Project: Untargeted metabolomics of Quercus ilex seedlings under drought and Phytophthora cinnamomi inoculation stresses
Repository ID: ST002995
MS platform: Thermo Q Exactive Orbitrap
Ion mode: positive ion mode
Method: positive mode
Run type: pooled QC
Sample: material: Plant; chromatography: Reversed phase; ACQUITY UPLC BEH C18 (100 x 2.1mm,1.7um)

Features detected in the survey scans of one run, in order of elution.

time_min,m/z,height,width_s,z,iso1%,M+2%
10.34,104.1068,3.6e6,4,-,-,-
10.36,333.2395,3.6e6,6,1,20,-
10.36,329.2445,1.3e6,2,-,-,-
10.36,469.3283,9.0e5,3,-,-,-
10.37,325.2344,7.1e6,5,-,-,-
10.37,313.1770,3.9e6,3,-,-,-
10.37,277.2134,2.0e6,3,-,-,-
10.37,326.1998,1.4e6,2,-,-,-
10.37,179.0700,1.2e6,3,-,-,-
10.38,253.2134,5.9e6,3,-,-,-
10.38,353.2680,4.6e6,3,1,25,-
10.38,391.2238,3.2e6,3,-,-,-
10.38,425.2868,2.9e6,2,-,-,-
10.38,367.2813,2.8e6,6,1,21,-
10.38,370.2946,2.0e6,2,-,-,-
10.38,437.2205,2.0e6,5,-,-,-
10.39,374.3023,5.8e6,4,1,22,-
10.39,745.4121,1.8e6,3,-,-,-
10.39,387.2528,8.5e5,14,-,-,-
10.41,376.3180,6.6e6,4,1,22,-
10.41,315.2525,3.5e6,3,1,18,-
10.41,335.2552,2.6e6,8,1,20,-
10.41,275.2577,2.6e6,2,-,-,-
10.41,336.3256,1.6e6,4,-,-,-
10.41,352.3205,1.2e6,4,-,-,-
10.42,677.3709,8.9e6,2,1,33,-
10.42,385.2917,8.8e6,3,1,21,-
10.42,497.3593,8.5e6,4,1,31,-
10.42,347.1716,2.6e6,2,-,-,-
10.42,331.2837,1.9e6,2,-,-,-
10.42,465.2816,1.7e6,5,-,-,-
10.43,429.3179,6.1e6,3,-,-,-
10.43,473.3441,4.3e6,3,-,-,-
10.43,517.3702,2.4e6,3,-,-,-
10.43,561.3966,1.8e6,3,-,-,-
10.43,605.4226,1.3e6,3,-,-,-
10.45,125.9860,9.2e6,36,-,-,-
10.45,357.2031,4.5e6,3,-,-,-
10.45,309.2394,1.9e6,3,-,-,-
10.45,267.2289,1.1e6,6,-,-,-
10.45,149.0181,9.4e5,24,-,-,-
10.45,335.2208,8.9e5,4,-,-,-
10.46,425.3770,5.9e6,2,-,-,-
10.47,370.2322,8.8e6,2,-,-,-
10.47,245.2259,4.3e6,2,-,-,-
10.47,348.2379,4.2e6,2,-,-,-
10.47,325.3206,3.6e6,3,-,-,-
10.47,432.2027,2.4e6,2,-,-,-
10.47,438.2194,2.2e6,2,-,-,-
10.47,339.3369,1.9e6,2,-,-,-
10.47,75.5601,1.8e6,2,-,-,-
10.47,580.3965,1.8e6,3,1,47,-
10.47,184.1693,1.7e6,4,-,-,-
10.47,170.1537,1.4e6,2,-,-,-
10.47,156.1379,1.2e6,3,-,-,-
10.49,311.2551,7.7e6,5,1,18,-
10.49,311.3053,5.3e6,3,-,-,-
10.49,829.5062,3.4e6,3,-,-,-
10.49,559.1308,2.0e6,2,-,-,-
10.50,280.6546,2.3e6,3,-,-,-
10.50,544.3365,2.3e6,2,-,-,-
10.50,350.3258,1.8e6,4,-,-,-
10.50,151.0962,1.1e6,4,-,-,-
10.50,663.4641,1.0e6,6,-,-,-
10.51,531.3859,5.4e6,5,1,28,6
10.51,575.4120,3.3e6,5,1,31,-
10.51,277.2134,2.9e6,5,-,-,-
10.51,482.4043,2.8e6,5,1,26,-
10.51,394.3521,2.5e6,5,1,29,-
10.51,526.4304,2.4e6,5,1,32,-
10.51,326.2452,2.2e6,8,1,22,-
10.51,438.3783,2.1e6,5,1,24,-
10.51,619.4381,1.6e6,6,1,36,-
10.51,377.3254,1.5e6,4,-,-,-
10.51,570.4566,1.3e6,6,-,-,-
10.51,421.3518,8.6e5,3,-,-,-
10.53,377.2656,7.6e6,3,-,-,-
10.53,349.2707,6.6e6,3,-,-,-
10.53,496.3389,5.4e6,3,1,29,-
10.53,518.3208,3.5e6,3,-,-,-
10.53,497.3596,2.6e6,4,-,-,-
10.53,267.6466,2.5e6,3,-,-,-
10.53,116.9817,1.0e6,21,-,-,-
10.54,353.2447,7.8e6,4,1,20,-
10.54,439.3565,7.4e6,3,1,30,-
10.54,501.3544,5.1e6,4,1,36,-
10.54,405.2581,5.1e6,2,-,-,-
10.54,315.2890,4.7e6,2,-,-,-
10.54,265.2523,3.9e6,2,-,-,-
10.54,352.2154,3.2e6,2,-,-,-
10.54,360.3467,1.9e6,2,-,-,-
10.54,306.2191,1.8e6,2,-,-,-
10.54,346.3310,1.8e6,2,-,-,-
10.54,615.4223,1.6e6,3,-,-,-
10.54,325.2346,1.5e6,3,-,-,-
10.54,335.2916,1.3e6,2,-,-,-
10.54,473.2452,1.1e6,2,-,-,-
10.55,441.3722,8.7e6,3,1,34,-
10.55,481.3133,4.4e6,3,-,-,-
10.55,423.3614,2.1e6,3,1,31,-
10.57,337.3068,8.7e6,2,-,-,-
10.57,541.3338,6.3e6,2,1,25,-
10.57,515.3181,3.4e6,2,-,-,-
10.57,149.0229,2.9e6,4,-,-,-
10.57,467.3490,1.2e6,3,-,-,-
10.57,495.3436,1.1e6,6,-,-,-
10.58,339.2501,2.1e6,3,-,-,-
10.58,441.2816,1.9e6,5,1,26,-
10.58,149.0062,1.0e6,33,-,-,-
10.59,104.1068,5.8e6,3,-,-,-
10.59,522.3546,2.9e6,2,-,-,-
10.59,301.2136,1.9e6,2,-,-,-
10.59,544.3366,1.7e6,4,-,-,-
10.59,499.1272,1.6e6,4,1,41,-
10.59,368.4245,1.0e6,3,-,-,-
10.59,279.2318,9.5e5,3,-,-,-
10.61,365.2657,1.9e6,3,-,-,-
10.63,328.2606,7.1e6,5,1,25,-
10.63,479.3488,7.0e6,7,1,35,-
10.63,351.2500,2.4e6,4,-,-,-
10.63,306.2787,1.9e6,5,-,-,-
10.63,469.0807,1.6e6,6,1,39,-
10.63,149.0070,9.6e5,8,-,-,-
10.65,74.0962,8.1e6,69,-,-,-
10.65,340.2155,7.8e6,2,-,-,-
10.65,207.1741,3.0e6,4,-,-,-
10.65,191.1791,2.7e6,4,-,-,-
10.65,501.3310,1.2e6,4,-,-,-
10.65,217.1948,9.9e5,3,-,-,-
10.66,294.2190,4.4e6,3,1,24,-
10.66,505.2530,1.3e6,3,-,-,-
10.66,467.2970,8.8e5,4,-,-,-
10.67,441.3723,8.7e6,3,1,33,-
10.67,423.3615,6.9e6,3,1,29,-
10.67,543.3349,5.5e6,3,1,30,-
10.67,101.0081,4.4e6,106,-,-,-
10.67,376.3180,3.9e6,3,-,-,-
10.67,149.0229,3.1e6,7,-,-,-
10.67,457.3668,2.2e6,5,1,33,-
10.67,497.3388,1.6e6,4,-,-,-
10.67,549.3522,1.3e6,4,-,-,-
10.67,316.2608,8.9e5,3,-,-,-
10.67,177.1635,8.9e5,3,-,-,-
10.69,325.2709,5.0e6,4,1,17,-
10.69,116.9818,9.3e5,20,-,-,-
10.69,395.2763,8.7e5,3,-,-,-
10.70,457.3492,7.8e6,5,1,24,-
10.70,501.3752,3.8e6,5,1,34,-
10.70,545.4014,1.8e6,5,-,-,-
10.70,408.3676,1.5e6,4,-,-,-
10.70,589.4274,1.2e6,9,-,-,-
10.70,303.2314,1.2e6,4,-,-,-
10.70,496.4199,1.1e6,4,-,-,-
10.70,452.3937,1.0e6,5,-,-,-
10.72,327.3361,6.2e6,4,-,-,-
10.72,434.2184,5.0e6,3,-,-,-
10.72,440.2354,4.7e6,3,-,-,-
10.72,350.2534,4.6e6,4,-,-,-
10.72,76.0640,3.7e6,3,-,-,-
10.72,382.2791,3.7e6,2,-,-,-
10.72,382.2027,3.3e6,2,1,24,-
10.72,502.2055,3.0e6,2,-,-,-
10.72,70.5685,2.9e6,2,-,-,-
10.72,247.2418,2.8e6,2,-,-,-
10.72,418.2023,1.6e6,3,-,-,-
10.72,135.1166,9.1e5,3,-,-,-
10.74,313.3204,5.0e6,4,-,-,-
10.74,341.3524,4.1e6,4,-,-,-
10.74,582.4121,2.5e6,4,-,-,-
10.74,325.3214,2.2e6,3,-,-,-
10.74,361.2339,1.6e6,3,-,-,-
10.74,184.1692,1.5e6,4,-,-,-
10.74,356.2798,1.4e6,3,-,-,-
10.74,482.3829,1.3e6,3,-,-,-
10.75,485.3596,2.3e6,4,-,-,-
10.76,495.3801,1.5e6,3,-,-,-
10.78,466.5339,1.8e6,2,-,-,-
10.79,116.9900,9.4e5,20,-,-,-
10.80,249.1844,1.0e6,3,-,-,-
10.81,501.3751,1.6e6,4,-,-,-
10.83,369.2969,4.3e6,3,-,-,-
10.83,325.2708,3.5e6,3,-,-,-
10.83,308.2943,3.3e6,3,-,-,-
10.83,413.3230,2.7e6,3,-,-,-
10.83,457.3492,2.5e6,3,-,-,-
10.83,505.2532,1.2e6,3,-,-,-
10.84,365.3020,1.4e6,4,-,-,-
10.85,483.3804,1.6e6,6,1,32,-
10.85,573.1463,1.5e6,3,-,-,-
10.85,568.1910,1.4e6,3,-,-,-
10.87,829.5063,1.3e6,5,-,-,-
10.89,296.2944,3.0e6,3,-,-,-
10.89,323.2552,1.8e6,3,-,-,-
10.89,305.2447,1.4e6,3,-,-,-
10.91,495.3800,2.2e6,3,-,-,-
10.91,408.3077,1.5e6,2,-,-,-
10.91,149.0056,1.1e6,13,-,-,-
10.92,379.3176,8.1e6,2,-,-,-
10.92,367.2812,2.1e6,3,1,21,-
10.95,335.2915,1.6e6,3,-,-,-
10.95,349.2707,1.4e6,3,-,-,-
10.95,615.3859,9.2e5,2,-,-,-
10.96,625.5869,2.3e6,2,-,-,-
10.96,503.3698,1.7e6,4,1,27,-
10.96,508.5808,1.5e6,3,-,-,-
10.96,465.3694,9.4e5,6,1,32,-
10.97,327.2201,3.6e6,3,-,-,-
10.97,437.3230,3.5e6,3,-,-,-
10.97,481.3491,2.8e6,3,-,-,-
10.97,350.3024,2.6e6,2,-,-,-
10.99,116.9814,9.9e5,25,-,-,-
11.00,284.2944,6.1e6,3,1,23,-
11.03,353.2356,1.7e6,3,-,-,-
11.03,367.2150,1.7e6,5,-,-,-
11.03,321.2094,1.5e6,3,-,-,-
11.03,463.3538,1.2e6,4,-,-,-
11.04,310.3099,5.9e6,3,-,-,-
11.04,429.2394,4.6e6,3,-,-,-
11.04,149.0230,4.1e6,99,-,-,-
11.04,450.3570,2.2e6,3,-,-,-
11.04,423.3611,1.2e6,3,-,-,-
11.07,536.6120,1.6e6,3,1,51,-
11.08,353.3021,1.1e6,2,-,-,-
11.08,116.9900,9.6e5,24,-,-,-
11.11,481.2834,2.1e6,2,-,-,-
11.11,463.3538,1.1e6,4,-,-,-
11.17,679.5474,4.4e6,3,1,48,-
11.21,116.9819,1.1e6,28,-,-,-
11.26,334.3074,1.1e6,4,-,-,-
11.26,533.2845,1.0e6,5,-,-,-
11.29,457.2707,2.2e6,9,1,31,-
11.29,478.3885,9.2e5,8,-,-,-
11.30,419.3148,3.2e6,8,1,30,-
11.32,338.3412,6.5e6,3,-,-,-
11.33,116.9900,1.1e6,18,-,-,-
11.36,455.3124,2.7e6,7,1,29,-
11.41,116.9817,1.4e6,20,-,-,-
11.45,162.9913,1.8e6,10,-,-,-
11.46,173.9846,2.6e6,283,-,-,-
11.46,149.0058,1.3e6,55,-,-,-
11.49,449.3596,1.1e6,3,-,-,-
11.51,603.5425,2.2e6,2,-,-,-
11.54,447.3448,1.5e6,5,-,-,-
11.54,485.3021,8.9e5,3,-,-,-
11.55,185.0417,3.5e6,246,-,-,-
11.55,116.9901,1.1e6,7,-,-,-
11.56,217.0679,1.5e6,142,-,-,-
11.56,149.0181,1.4e6,72,-,-,-
11.56,204.0557,9.5e5,139,-,-,-
11.58,362.3386,1.5e6,3,-,-,-
11.59,441.3332,3.2e6,3,-,-,-
11.60,116.9901,1.2e6,13,-,-,-
11.62,116.9817,1.3e6,27,-,-,-
11.72,376.3543,1.1e6,3,-,-,-
11.77,631.5738,8.2e6,3,1,41,-
11.79,116.9902,1.2e6,9,-,-,-
11.80,149.0063,1.5e6,56,-,-,-
11.91,116.9901,1.4e6,9,-,-,-
11.95,201.0997,1.1e6,46,-,-,-
11.98,116.9822,1.7e6,5,-,-,-
11.99,961.8029,5.3e6,2,1,66,-
12.01,239.1613,9.6e5,145,-,-,-
12.02,569.3805,5.4e6,3,1,37,-
12.03,685.4348,7.8e6,4,1,42,-
12.03,492.4405,3.5e6,3,-,-,-
12.03,722.5263,2.3e6,3,-,-,-
12.03,663.4524,1.7e6,3,-,-,-
12.07,929.8244,3.0e6,3,1,63,-
12.11,149.0060,1.5e6,12,-,-,-
12.16,116.9814,1.7e6,37,-,-,-
12.19,211.1301,1.5e6,140,-,-,-
12.19,255.1561,9.5e5,136,-,-,-
12.23,362.9257,2.8e6,115,-,-,-
12.23,430.9131,2.1e6,117,-,-,-
12.23,492.8835,1.7e6,117,-,-,-
12.23,149.0058,1.6e6,18,-,-,-
12.23,498.9004,1.3e6,112,-,-,-
12.23,133.0291,9.0e5,10,-,-,-
12.24,288.9217,8.6e6,120,-,-,-
12.24,424.8961,2.8e6,116,-,-,-
12.24,436.8790,1.0e6,82,-,-,-
12.25,217.1042,1.3e6,132,-,-,-
12.29,116.9816,1.5e6,15,-,-,-
12.29,197.0782,1.5e6,132,-,-,-
12.33,158.1537,2.2e6,140,-,-,-
12.33,116.9901,1.6e6,30,-,-,-
12.34,173.0781,5.5e6,147,-,-,-
12.34,202.1798,4.1e6,135,-,-,-
12.37,116.9816,1.6e6,29,-,-,-
12.37,201.1018,1.3e6,55,-,-,-
12.37,225.1092,9.9e5,145,-,-,-
12.39,149.0059,1.7e6,19,-,-,-
12.41,166.0641,9.9e5,69,-,-,-
12.42,116.9822,1.7e6,12,-,-,-
12.47,162.9913,2.3e6,78,-,-,-
12.47,563.4639,9.1e5,5,-,-,-
12.51,75.0996,1.0e6,125,-,-,-
12.51,589.4795,9.8e5,6,-,-,-
12.52,236.0712,2.2e6,147,-,-,-
12.54,133.0023,3.0e6,134,-,-,-
12.55,116.9901,1.5e6,12,-,-,-
12.56,149.0063,1.7e6,20,-,-,-
12.56,560.8708,1.2e6,114,-,-,-
12.57,204.9568,1.4e6,110,-,-,-
12.59,122.0962,2.5e6,131,-,-,-
12.61,116.1432,2.4e6,136,-,-,-
12.64,130.1588,2.0e6,141,-,-,-
12.65,356.9089,3.9e6,117,-,-,-
12.65,475.4138,2.3e6,3,1,37,-
12.65,576.5345,2.1e6,4,1,41,-
12.65,560.5029,1.5e6,4,-,-,-
12.65,430.8622,1.3e6,79,-,-,-
12.65,615.4290,1.2e6,3,-,-,-
12.65,107.0490,1.2e6,3,-,-,-
12.65,590.5498,9.7e5,3,-,-,-
12.66,562.5192,1.6e6,3,1,35,-
12.66,203.1131,1.4e6,96,-,-,-
12.66,133.0293,1.0e6,25,-,-,-
12.66,272.9441,9.5e5,123,-,-,-
12.68,129.0300,2.0e6,92,-,-,-
12.68,141.0884,1.6e6,113,-,-,-
12.68,155.1039,1.1e6,111,-,-,-
12.72,362.8747,1.7e6,90,-,-,-
12.73,269.0968,1.5e6,103,-,-,-
12.74,300.9045,2.1e6,89,-,-,-
12.74,116.9817,1.7e6,16,-,-,-
12.74,193.0555,9.8e5,72,-,-,-
12.75,294.9385,4.9e6,121,-,-,-
12.75,174.0608,1.9e6,84,-,-,-
12.75,278.9226,1.1e6,63,-,-,-
12.75,258.9264,9.0e5,76,-,-,-
12.77,551.4429,1.6e6,3,1,48,-
12.78,294.8876,2.1e6,85,-,-,-
12.79,88.1119,7.6e6,133,-,-,-
12.79,137.0657,3.8e6,88,-,-,-
12.82,151.0449,4.6e6,97,-,-,-
12.82,168.9955,2.2e6,77,-,-,-
12.82,281.0476,2.2e6,129,-,-,-
12.83,368.8916,1.3e6,80,-,-,-
12.84,116.9818,1.5e6,13,-,-,-
12.84,340.8930,1.3e6,85,-,-,-
12.84,121.0526,1.0e6,74,-,-,-
12.86,166.0612,3.9e6,83,-,-,-
12.86,215.0522,3.7e6,145,-,-,-
12.86,232.9171,2.8e6,89,-,-,-
12.86,133.0302,1.0e6,19,-,-,-
12.86,247.1023,9.8e5,55,-,-,-
12.87,163.0128,2.6e6,135,-,-,-
12.87,169.0831,1.2e6,90,-,-,-
12.91,120.9659,4.4e6,114,-,-,-
12.92,129.0520,7.3e6,128,-,-,-
12.92,157.0833,3.4e6,122,-,-,-
12.92,135.0384,2.0e6,83,-,-,-
12.92,262.9066,1.6e6,63,-,-,-
12.93,183.0989,5.4e6,62,-,-,-
12.93,201.1193,1.4e6,108,-,-,-
12.93,133.0396,1.1e6,77,-,-,-
12.95,185.1145,7.2e6,79,1,11,-
12.95,199.1302,1.8e6,86,-,-,-
12.95,591.4950,1.4e6,4,-,-,-
12.95,156.0709,1.1e6,49,-,-,-
12.98,139.0727,4.9e6,63,-,-,-
12.98,226.9001,2.0e6,77,-,-,-
12.98,171.0988,1.9e6,82,-,-,-
12.98,175.0252,1.2e6,52,-,-,-
12.98,216.9791,1.1e6,79,-,-,-
12.98,107.0369,1.1e6,8,-,-,-
12.98,147.0501,9.8e5,56,-,-,-
13.00,119.0551,6.2e6,83,-,-,-
13.00,105.0395,5.7e6,89,-,-,-
13.00,236.9444,4.2e6,86,-,-,-
13.00,119.0187,3.7e6,86,1,15,-
13.00,185.0057,2.0e6,85,-,-,-
13.00,116.9891,1.8e6,7,-,-,-
13.00,617.5108,1.3e6,5,-,-,-
13.01,161.0292,5.6e6,93,1,13,-
13.01,204.9183,3.5e6,65,-,-,-
13.01,149.0055,3.2e6,13,-,-,-
13.01,151.0813,3.1e6,85,-,-,-
13.01,173.9846,2.9e6,13,-,-,-
13.01,110.0085,1.5e6,82,-,-,-
13.02,350.8922,2.8e6,73,-,-,-
13.02,486.8666,1.3e6,109,-,-,-
13.04,152.9468,7.3e6,118,-,-,-
13.04,184.9731,6.4e6,115,-,-,-
13.04,167.0581,5.2e6,92,-,-,-
13.04,190.0383,2.3e6,14,-,-,-
13.04,418.8792,1.6e6,108,-,-,-
13.04,88.0755,1.4e6,163,-,-,-
13.04,153.0428,1.1e6,76,-,-,-
13.04,233.0477,8.7e5,40,-,-,-
13.05,116.9820,4.0e6,6,-,-,-
13.05,282.9046,3.9e6,11,-,-,-
13.05,130.9646,1.1e6,4,-,-,-
13.05,119.9816,1.1e6,7,-,-,-
13.05,356.8578,1.1e6,62,-,-,-
13.06,88.9908,5.8e6,16,-,-,-
13.06,278.9697,4.6e6,10,-,-,-
13.06,214.9172,3.9e6,9,-,-,-
13.06,116.9899,3.8e6,12,-,-,-
